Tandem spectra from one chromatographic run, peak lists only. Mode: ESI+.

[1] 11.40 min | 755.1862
117.0952 52
157.1259 31
175.1363 37
389.2537 43
395.2533 33
409.2721 43
419.2643 37
424.2758 53
438.2896 37
447.2965 45
453.2965 48
467.3119 58
482.3167 49
482.8184 31
496.3325 37
505.3388 36
511.3403 47
540.3597 42
569.3804 35
679.4634 42
706.1526 67
706.4886 89
706.8211 61
709.4725 33
735.5098 43
735.8386 41
737.5009 37
755.1877 999

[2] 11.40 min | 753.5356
99.0846 271
117.0957 385
175.1371 407
389.2528 274
395.2561 346
419.2636 278
424.2771 372
438.2945 372
447.2947 346
453.2973 459
467.3127 425
482.3197 377
496.3336 307
505.3374 309
511.3418 311
563.3806 296
569.3802 273
621.4208 307
651.4323 267
679.4566 300
706.1550 587
706.4893 734
706.8241 376
709.4738 339
737.5013 417
750.1821 708
750.5177 999
750.8516 700

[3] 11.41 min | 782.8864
99.0847 606
117.0950 924
175.1380 999
233.1782 738
389.2549 653
409.2707 628
410.2631 598
438.2955 804
439.2835 741
447.2980 568
467.3146 483
468.3026 771
496.3368 517
497.3207 701
504.3300 456
505.3372 741
526.3459 716
555.3669 738
563.3821 534
584.3878 625
613.4038 458
623.4050 510
679.4661 603
706.1498 470
706.4893 745
737.5039 661
739.4822 513
779.5292 586

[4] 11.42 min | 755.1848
99.0850 29
117.0955 42
389.2532 28
395.2540 33
409.2711 32
419.2644 31
424.2750 45
438.2914 41
438.7920 31
447.2939 36
453.2954 49
453.7987 28
467.3112 38
482.3166 45
482.8188 29
496.3321 36
505.3365 35
511.3382 44
525.3544 29
540.3578 30
563.3780 31
569.3780 33
679.4631 38
706.1524 42
706.4852 58
706.8223 40
737.5041 34
755.1855 999

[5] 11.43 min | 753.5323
117.0947 642
157.1246 427
175.1367 507
389.2568 399
409.2685 429
424.2757 452
438.2917 512
447.2964 580
453.2958 547
467.3103 493
477.3061 377
482.3158 513
496.3315 473
505.3381 384
511.3375 531
563.3787 466
593.3915 387
621.4194 446
651.4308 413
679.4622 473
706.1509 657
706.4866 999
706.8260 506
709.4706 475
737.5046 510
750.1816 650
750.5125 733
750.8490 549

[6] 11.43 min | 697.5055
115.0800 299
117.0948 880
157.1250 308
175.1366 703
186.1278 407
233.1785 549
331.2122 396
351.2283 316
380.2480 643
389.2530 719
409.2706 840
409.7722 409
438.2918 999
438.7929 490
447.2945 918
467.3126 948
467.8167 420
496.3320 666
496.8342 333
505.3362 778
525.3557 544
554.3764 442
563.3781 653
621.4214 628
679.4612 624
695.4760 476
695.7257 619
695.9766 407

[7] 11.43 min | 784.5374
99.0850 36
117.0952 47
157.1258 32
175.1358 31
380.2499 33
381.2397 46
391.2322 30
409.2671 32
410.2622 28
438.2908 47
438.7919 31
439.2799 53
447.2948 40
467.3094 35
468.3037 41
468.8034 28
496.3277 35
497.3233 42
505.3377 35
526.3481 43
555.3669 42
563.3820 50
613.4064 31
621.4236 42
679.4584 33
737.4979 37
738.5013 28
784.5376 999

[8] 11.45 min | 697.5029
87.0486 310
99.0841 312
115.0796 381
117.0946 843
157.1258 336
175.1366 631
233.1774 438
313.2010 339
371.2434 341
380.2493 516
389.2534 844
409.2689 736
438.2892 808
447.2930 999
467.3098 777
467.8142 335
496.3318 644
496.8320 316
505.3333 874
525.3546 639
554.3702 351
563.3770 623
621.4183 622
679.4603 598
695.2266 342
695.4774 505
695.7267 499
695.9706 398

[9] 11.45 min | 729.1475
117.0951 32
706.1516 877
706.4851 999
706.8208 710
707.1548 320
707.4878 119
707.8215 47
711.4701 29
725.1536 26
725.4957 231
725.8312 216
726.1664 183
726.5008 71
726.8343 33
727.1692 27
727.4699 35

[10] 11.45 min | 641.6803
117.0946 37
133.0894 34
175.1387 32
389.2459 37
409.2681 41
409.7665 28
417.2589 27
431.2764 43
438.2848 43
453.2930 26
460.2992 37
467.3151 48
476.2910 27
489.3231 37
496.3314 69
505.3267 33
512.3254 27
518.3428 42
518.8433 29
525.3499 43
534.3409 37
547.3616 29
563.3671 30
583.3864 37
592.3793 28
621.4034 35
639.4006 33
641.6794 999

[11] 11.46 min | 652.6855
117.0958 64
175.1375 37
177.1160 36
186.1297 35
389.2468 47
393.2086 60
395.2549 36
409.2675 66
431.2801 60
438.2903 57
447.2930 34
453.2891 34
467.3074 90
482.3165 36
489.3199 64
496.3387 69
505.3305 52
525.3453 78
525.8544 37
527.3262 43
554.3680 85
556.3560 46
583.3894 59
585.3839 46
625.3734 37
643.4065 33
649.4481 34
652.6852 999

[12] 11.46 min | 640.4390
117.0944 650
157.1243 476
175.1366 523
380.2474 490
409.2682 872
409.7653 473
424.2735 520
438.2908 662
447.2859 591
467.3102 999
467.8170 523
468.2963 473
476.3001 505
476.8007 490
496.3244 866
496.8290 541
518.3467 671
518.8459 517
525.3509 496
525.8537 579
534.3386 470
554.3701 682
620.4144 455
637.1946 839
637.4323 703
637.6839 473
637.9265 558
638.4307 458

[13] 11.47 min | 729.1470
99.0848 21
117.0948 34
175.1364 26
467.3116 24
496.3307 21
525.3511 24
679.4540 23
706.1502 910
706.4868 999
706.8210 608
707.1539 307
707.4868 126
707.8192 56
710.9757 20
725.1578 21
725.4993 346
725.8330 410
726.1660 298
726.5008 139
726.8394 33
727.1646 34
727.4780 34

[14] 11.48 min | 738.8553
117.0948 202
175.1365 151
389.2502 144
409.2692 157
431.2817 152
433.2783 153
438.2907 151
447.2949 151
460.3021 151
467.3090 146
489.3221 139
496.3305 168
505.3355 138
518.3459 128
525.3511 114
549.3606 113
563.3777 150
621.4180 147
665.4475 115
679.4646 166
720.8253 313
721.1647 300
721.4965 209
735.5026 728
735.8372 999
736.1711 760
736.4978 421
736.8431 124

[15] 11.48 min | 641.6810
349.1864 31
373.2367 30
389.2521 39
409.2652 43
429.2818 30
438.2901 63
447.2894 62
460.2953 52
465.2642 29
467.3100 83
467.8119 48
483.3097 31
489.3236 51
496.3276 60
496.8399 34
505.3341 32
518.3472 35
525.3505 54
525.8557 33
547.3714 38
554.3724 35
554.8691 35
563.3609 37
583.3905 33
592.3788 32
621.4146 33
639.3992 42
641.6805 999

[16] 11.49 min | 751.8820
117.0950 911
175.1364 857
380.2477 619
389.2516 602
395.2535 703
409.2690 782
419.2625 559
424.2754 908
438.2892 899
447.2951 751
453.2941 960
467.3099 876
477.3031 548
482.3152 999
496.3318 775
505.3360 668
511.3361 824
525.3513 622
540.3588 782
563.3766 582
569.3784 578
621.4171 628
651.4322 561
679.4614 632
706.1515 791
706.4866 691
709.4737 646
737.5006 869

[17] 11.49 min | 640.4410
99.0840 450
313.2028 382
380.2491 557
402.2597 469
407.2291 382
409.2737 426
422.2658 382
438.2897 658
447.2807 999
460.3035 434
467.3095 652
476.2988 668
490.3183 385
496.3337 808
505.3209 568
525.3543 546
547.3693 401
547.8682 543
563.3624 442
581.3447 500
583.8982 456
612.4203 516
621.4203 431
636.9383 360
637.1882 587
637.4379 562
637.6840 439
637.9307 502

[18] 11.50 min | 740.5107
117.0952 66
389.2531 34
402.2616 51
409.2701 51
431.2825 48
433.2798 38
438.2906 50
447.2933 56
460.3044 65
460.8043 30
467.3130 54
489.3233 56
496.3310 36
505.3339 33
518.3458 41
525.3512 32
547.3626 30
549.3637 31
563.3782 43
621.4191 43
665.4454 35
679.4573 33
720.8250 55
721.1631 63
721.4991 42
723.4897 36
737.5011 52
740.5101 999

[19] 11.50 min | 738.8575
117.0947 539
175.1365 632
380.2491 424
389.2520 339
402.2607 353
409.2697 377
431.2821 409
433.2778 438
438.2923 489
447.2961 458
460.3032 517
467.3123 461
489.3239 447
496.3310 317
505.3382 354
518.3449 404
563.3790 435
665.4457 333
679.4653 420
720.8256 370
721.1609 402
721.4977 321
723.4835 408
735.5010 644
735.8362 999
736.1713 659
736.5004 671
736.7442 325

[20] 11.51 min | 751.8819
115.0793 513
117.0950 899
157.1259 615
175.1361 654
389.2540 586
395.2551 519
409.2692 737
419.2638 563
424.2735 671
438.2878 999
447.2961 680
453.2962 757
467.3112 820
482.3180 902
496.3341 639
505.3364 536
511.3374 975
525.3533 504
540.3581 629
569.3817 601
621.4223 585
651.4313 546
679.4599 623
706.1508 536
706.4877 633
709.4744 648
725.8345 512
737.5081 670

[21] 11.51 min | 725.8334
117.0948 70
175.1361 50
380.2488 55
389.2533 73
409.2692 79
409.7701 41
438.2909 90
438.7909 42
447.2943 87
467.3130 89
467.8130 67
496.3309 67
505.3359 61
525.3535 74
554.3715 64
563.3784 54
583.3948 46
621.4214 54
679.4604 77
706.1531 638
706.4875 636
706.8218 396
707.1576 152
707.4940 80
722.1664 117
722.2347 45
722.4934 107
725.8340 999

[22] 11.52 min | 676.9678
117.0960 279
380.2470 339
389.2550 272
409.2716 282
410.7634 241
438.2933 280
446.2881 335
453.3002 265
461.2954 261
467.3162 367
468.3062 321
482.3127 240
497.3262 319
497.8302 239
519.3342 260
525.3511 294
533.3484 299
554.3702 308
563.3643 254
613.4049 291
673.7154 277
673.9479 340
674.4463 619
674.6950 999
674.9578 618
675.2012 389
675.4526 511
676.9635 450

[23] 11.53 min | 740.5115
117.0949 39
175.1365 33
373.2404 26
375.2383 27
389.2526 33
402.2631 40
409.2713 43
431.2810 38
433.2796 38
438.2923 50
447.2953 41
460.3041 55
467.3120 44
489.3247 45
491.3212 30
496.3334 36
505.3363 30
518.3439 37
525.3559 27
547.3678 35
563.3768 30
621.4205 31
665.4468 31
679.4641 41
721.1635 26
723.4883 39
737.5035 49
740.5114 999

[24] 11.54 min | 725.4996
117.0955 66
175.1372 64
186.1285 51
351.2281 54
380.2498 78
389.2530 88
409.2702 99
438.2924 90
438.7960 50
447.2971 99
467.3116 121
496.3336 100
496.8360 56
505.3380 77
525.3535 94
554.3752 52
563.3755 57
621.4242 80
679.4630 86
706.1529 310
706.4897 331
706.8223 206
707.1573 99
721.4987 50
721.8322 178
722.1669 82
722.4926 50
725.5002 999

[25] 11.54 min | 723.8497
117.0943 68
175.1367 61
186.1282 50
380.2489 57
389.2530 72
409.2697 61
409.7729 46
438.2899 93
438.7950 44
447.2951 91
467.3125 87
496.3335 69
496.8318 49
505.3380 89
525.3531 62
554.3760 48
563.3808 74
621.4180 71
679.4628 87
706.1529 193
706.4885 195
706.8233 99
720.8286 842
721.1633 999
721.4983 659
721.8332 356
722.1678 117
722.2340 49

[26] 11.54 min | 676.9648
87.0487 292
115.0807 292
117.0946 514
175.1361 417
389.2477 486
396.2510 286
417.2670 278
438.2953 381
461.2886 333
468.3045 283
482.3181 323
496.3337 280
497.3265 326
505.3208 400
511.3342 462
512.3398 328
525.3561 339
562.3758 283
577.8789 305
584.3943 284
656.4374 379
673.9743 410
674.4526 786
674.7018 936
674.9552 999
675.1992 391
675.4509 450
676.9559 369

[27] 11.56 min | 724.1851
117.0958 145
157.1264 77
175.1375 112
233.1789 74
380.2515 104
389.2544 116
409.2716 149
438.2921 187
438.7925 81
447.2956 169
467.3121 194
496.3352 159
496.8335 80
505.3366 163
525.3564 110
525.8557 78
554.3737 87
563.3782 137
621.4236 149
679.4630 147
706.1557 329
706.4882 288
706.8243 135
720.8293 611
721.1647 999
721.4990 684
721.8334 331
722.1674 127

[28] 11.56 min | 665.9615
99.0843 208
117.0958 375
133.0910 252
175.1384 218
226.9555 479
380.2474 257
389.2478 257
438.2954 274
439.2852 253
447.2942 209
467.3111 311
475.3082 260
490.3158 220
496.3368 303
497.3230 301
511.3424 245
525.3525 313
533.3510 262
554.3761 313
555.3762 214
562.3734 241
583.3939 355
663.4452 793
663.6967 999
663.9503 867
664.1978 336
664.4465 359
665.9577 714

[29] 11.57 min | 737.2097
117.0949 923
175.1375 735
373.2408 462
375.2387 484
380.2501 605
389.2549 489
402.2635 774
409.2703 826
431.2847 857
433.2799 652
438.2914 999
447.2967 786
460.3052 938
467.3128 794
467.8166 471
489.3239 897
491.3224 551
496.3326 681
505.3394 575
518.3479 792
525.3546 612
547.3679 725
549.3652 492
563.3801 525
621.4218 542
665.4466 535
679.4623 667
723.4898 671

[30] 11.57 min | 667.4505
117.0954 77
133.0877 52
175.1362 58
226.9545 55
388.2493 63
417.2721 63
432.2749 52
438.2910 46
439.2874 53
446.2898 84
453.2988 54
467.3064 49
475.3130 49
482.3144 44
497.3306 45
511.3351 52
525.3552 58
533.3484 60
540.3592 62
540.8613 47
555.3673 45
562.3671 59
569.3804 52
620.4181 57
663.9444 104
664.1951 55
664.4542 47
667.4504 999

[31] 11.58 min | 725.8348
117.0950 47
175.1370 39
186.1285 31
313.2007 30
380.2482 61
389.2531 59
409.2706 78
409.7717 44
438.2908 91
438.7923 46
447.2951 85
467.3117 91
467.8133 46
496.3331 81
496.8335 40
505.3350 68
525.3530 58
525.8555 37
554.3732 47
563.3777 55
583.3945 33
621.4199 56
679.4629 68
680.4650 27
706.1527 76
706.4883 88
706.8210 54
725.8345 999

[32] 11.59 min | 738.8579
117.0951 820
175.1365 684
375.2378 563
380.2494 535
389.2540 547
402.2611 632
409.2697 783
431.2819 728
433.2790 787
438.2902 718
447.2937 784
460.3037 957
467.3123 999
489.3239 725
491.3217 642
496.3318 708
505.3361 704
518.3448 808
525.3513 714
547.3655 537
549.3635 537
563.3776 567
607.4009 514
621.4219 679
665.4471 631
679.4608 834
723.4869 698
736.7435 667

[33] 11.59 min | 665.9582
99.0850 528
117.0946 539
133.0888 588
177.1177 344
226.9546 676
233.1796 435
388.2441 446
409.2702 371
417.2624 412
438.2892 490
446.2863 535
461.2919 350
467.3092 551
475.3058 414
490.3123 361
496.3385 499
525.3569 449
540.3588 462
554.3734 585
555.3681 408
562.3735 421
563.3732 345
612.4077 406
663.4415 902
663.6920 814
663.9462 999
664.1942 626
665.9562 766

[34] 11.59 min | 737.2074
99.0845 492
117.0946 747
175.1366 611
375.2371 507
380.2483 522
389.2525 528
402.2616 731
409.2690 626
431.2833 969
433.2790 672
438.2910 914
447.2936 853
460.3049 999
467.3099 883
489.3235 969
491.3208 541
496.3327 921
505.3377 560
518.3430 746
525.3540 563
547.3651 654
549.3617 512
563.3760 490
607.4044 476
621.4196 535
665.4457 707
679.4594 711
723.4859 715

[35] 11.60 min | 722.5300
117.0948 498
175.1366 349
186.1276 300
233.1778 278
351.2271 243
371.2437 256
380.2501 512
389.2536 503
409.2700 738
409.7716 294
438.2905 844
438.7936 347
447.2950 691
467.3113 779
467.8144 350
496.3318 656
496.8333 373
505.3370 590
525.3534 512
525.8551 321
554.3724 366
554.8770 238
563.3779 547
583.3933 297
621.4201 528
679.4618 594
680.4637 262
720.8281 999

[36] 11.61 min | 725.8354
117.0949 45
175.1376 33
186.1287 35
313.2038 25
351.2283 25
380.2497 54
389.2534 56
409.2703 73
409.7725 34
438.2914 80
438.7925 41
447.2950 67
467.3120 81
467.8145 47
496.3327 72
496.8350 37
505.3372 53
525.3552 59
525.8557 32
554.3754 43
563.3780 57
583.3961 24
621.4222 52
679.4623 65
680.4655 25
706.1558 41
706.4891 52
725.8358 999

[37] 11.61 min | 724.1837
117.0951 613
175.1369 527
186.1282 450
380.2497 539
389.2547 719
409.2708 791
409.7722 355
438.2913 895
438.7923 398
447.2952 887
467.3121 981
467.8139 472
496.3340 774
496.8360 406
505.3371 657
525.3532 760
525.8574 443
554.3751 527
554.8791 317
563.3787 673
621.4210 770
679.4624 814
706.1534 357
706.4869 317
720.8320 697
721.1627 999
721.4988 672
721.8333 375

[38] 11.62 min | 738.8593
117.0955 999
175.1368 627
186.1283 565
373.2413 577
380.2506 634
389.2542 738
402.2647 636
409.2714 776
431.2843 826
433.2793 902
438.2910 830
438.7922 569
447.2967 873
460.3044 908
467.3128 830
489.3243 947
491.3203 693
496.3341 784
505.3392 816
518.3477 791
525.3568 702
547.3658 695
563.3794 687
607.4056 749
621.4223 839
665.4503 644
679.4615 967
723.4888 723

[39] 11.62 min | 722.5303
117.0948 514
157.1254 265
175.1366 410
186.1284 322
233.1778 330
351.2298 282
371.2441 305
380.2493 618
389.2528 612
409.2705 848
409.7718 359
438.2918 946
438.7934 468
447.2964 818
467.3125 999
467.8134 450
496.3336 882
496.8348 382
505.3372 674
525.3541 685
525.8572 355
554.3760 523
554.8763 260
563.3802 606
583.3989 336
621.4204 738
679.4622 791
720.8293 645

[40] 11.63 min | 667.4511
87.0480 43
99.0848 39
117.0944 55
158.9688 46
175.1375 47
226.9558 49
395.2587 44
409.2693 55
410.2571 39
417.2668 40
431.2832 58
438.2889 47
447.2933 42
453.2996 49
460.3092 37
467.3145 64
475.3085 59
489.3311 45
496.3274 51
504.3206 39
525.3558 74
533.3491 40
541.3597 37
577.3834 45
583.3919 38
591.3976 43
621.4146 51
667.4481 999

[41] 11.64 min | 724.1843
117.0958 652
175.1370 483
186.1287 352
313.2026 308
380.2498 605
389.2556 742
409.2722 888
409.7725 390
438.2915 864
438.7927 478
447.2959 903
467.3131 999
467.8142 342
496.3340 795
496.8359 448
505.3366 828
525.3544 664
525.8566 387
554.3767 494
563.3804 728
583.3978 355
621.4218 776
622.4245 295
679.4650 849
680.4680 333
720.8307 328
721.1642 511
721.4991 383

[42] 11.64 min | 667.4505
117.0947 58
226.9532 49
331.2134 38
371.2453 39
395.2552 36
402.2682 40
409.2733 51
417.2634 38
424.2753 36
431.2808 61
432.2753 39
438.2894 61
439.2881 50
447.2959 74
454.2923 41
467.3138 47
482.3171 50
489.3260 41
496.3304 55
497.3302 47
504.3336 45
505.3276 39
511.3472 42
518.3437 69
533.3521 42
554.3779 51
563.3718 43
667.4495 999

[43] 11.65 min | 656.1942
157.1265 37
381.2422 32
395.2516 37
402.2599 36
432.2711 33
438.2920 37
439.2825 35
446.2908 46
467.3123 39
475.3093 41
482.3167 39
496.3311 33
496.8322 35
497.3212 32
511.3394 49
519.3434 38
533.3448 36
540.3613 52
547.3678 31
554.3722 36
569.3801 34
584.3853 43
598.4055 41
641.4367 33
652.6851 53
652.9420 64
653.4300 42
656.1934 999

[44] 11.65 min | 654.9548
175.1383 501
233.1777 385
395.2568 365
417.2660 401
419.2610 370
424.2772 518
447.2985 375
453.2946 573
460.3062 387
467.3175 447
475.3135 388
482.3198 516
489.3250 362
496.3299 518
497.3227 454
511.8452 498
519.3334 364
525.3566 526
540.3610 537
554.8831 347
562.3810 391
569.3856 629
569.8804 406
583.3921 357
652.4395 984
652.6842 999
652.9400 784
653.1888 620

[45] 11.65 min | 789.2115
99.0852 27
117.0953 35
175.1377 32
388.2459 29
409.2714 38
417.2650 27
438.2909 27
446.2920 42
447.2957 31
467.3150 34
475.3073 33
496.3357 35
504.3323 44
504.8364 30
505.3375 26
533.3514 31
533.8550 26
562.3691 25
563.3782 31
621.4241 27
679.4631 33
695.4576 24
740.1824 37
740.5082 51
740.8483 29
753.5039 23
781.5308 23
789.2121 999

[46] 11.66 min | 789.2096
99.0860 44
117.0953 50
157.1271 28
175.1370 32
405.2483 30
409.2687 41
417.2673 29
438.2913 30
446.2874 35
447.2954 38
467.3130 30
475.3082 32
475.8095 27
504.3305 50
505.3369 34
533.3503 37
562.3726 26
563.3782 34
621.4180 29
679.4605 25
725.5002 27
725.8312 26
737.5042 33
740.1745 34
740.5147 45
740.8385 33
753.4974 24
789.2085 999

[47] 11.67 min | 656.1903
117.0951 55
133.0905 28
380.2487 27
402.2597 29
409.2726 34
417.2646 29
425.2647 34
431.2801 52
438.2886 34
439.2890 35
446.2870 37
467.3124 29
482.3130 30
489.3263 31
496.3343 30
497.3239 35
504.3335 29
511.3353 32
518.3464 31
519.3312 30
525.3578 27
533.3525 40
540.3590 36
554.3739 41
555.3591 27
583.3962 34
652.6919 33
656.1913 999

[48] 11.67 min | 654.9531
117.0949 521
157.1271 418
389.2504 701
409.2684 815
424.2761 463
438.2883 701
446.2857 488
453.2935 536
468.3046 422
475.3092 439
482.3193 587
489.3268 999
496.8322 468
504.3287 445
511.3404 428
518.3489 509
525.3463 550
525.8535 511
554.3761 517
555.3773 440
562.3663 436
563.3651 490
598.4029 478
621.4160 617
639.3910 443
652.4374 587
652.6848 807
652.9431 517

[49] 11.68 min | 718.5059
99.0846 313
117.0947 860
157.1263 383
175.1362 739
186.1277 487
233.1787 393
313.2020 308
351.2294 381
380.2501 614
389.2529 777
409.2694 908
409.7718 302
438.2909 999
438.7934 384
447.2949 945
467.3116 919
467.8139 288
496.3332 739
496.8353 291
505.3358 878
525.3531 655
554.3731 459
563.3782 851
583.3949 283
621.4192 777
679.4619 919
714.9805 388
715.2342 267

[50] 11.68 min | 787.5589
99.0846 476
115.0800 565
117.0951 999
157.1263 641
175.1365 718
233.1780 422
389.2534 581
409.2701 536
417.2707 446
438.2914 602
446.2901 591
447.2972 707
463.2884 441
467.3122 435
475.3072 642
496.3311 497
504.3304 569
505.3371 518
533.3469 548
562.3723 588
591.3936 431
621.4185 443
679.4677 641
725.8359 461
737.4991 599
740.1747 521
740.5154 561
784.5317 575

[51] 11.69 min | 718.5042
99.0843 276
115.0785 291
117.0944 779
157.1250 293
175.1363 567
186.1271 288
233.1775 350
313.2017 263
371.2430 265
380.2482 596
389.2521 745
409.2687 706
438.2899 795
438.7906 351
447.2935 999
467.3106 856
467.8126 275
496.3316 718
496.8322 278
505.3351 889
525.3510 571
554.3758 436
563.3757 799
621.4184 653
679.4596 800
680.4632 252
714.9733 328
715.2295 270

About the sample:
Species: Mus musculus
Mass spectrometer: impact
Method: LC-MS C18 positive ESI, maXis Impact
Latitude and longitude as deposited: 32.84 N, 117.26 W
Infection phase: post
Treatment: Trypanosoma cruzi infection (CL+Luc)
Health: Chagas disease (infected)
Material: feces
Time: day 17 post-infection
Extract: 50% methanol
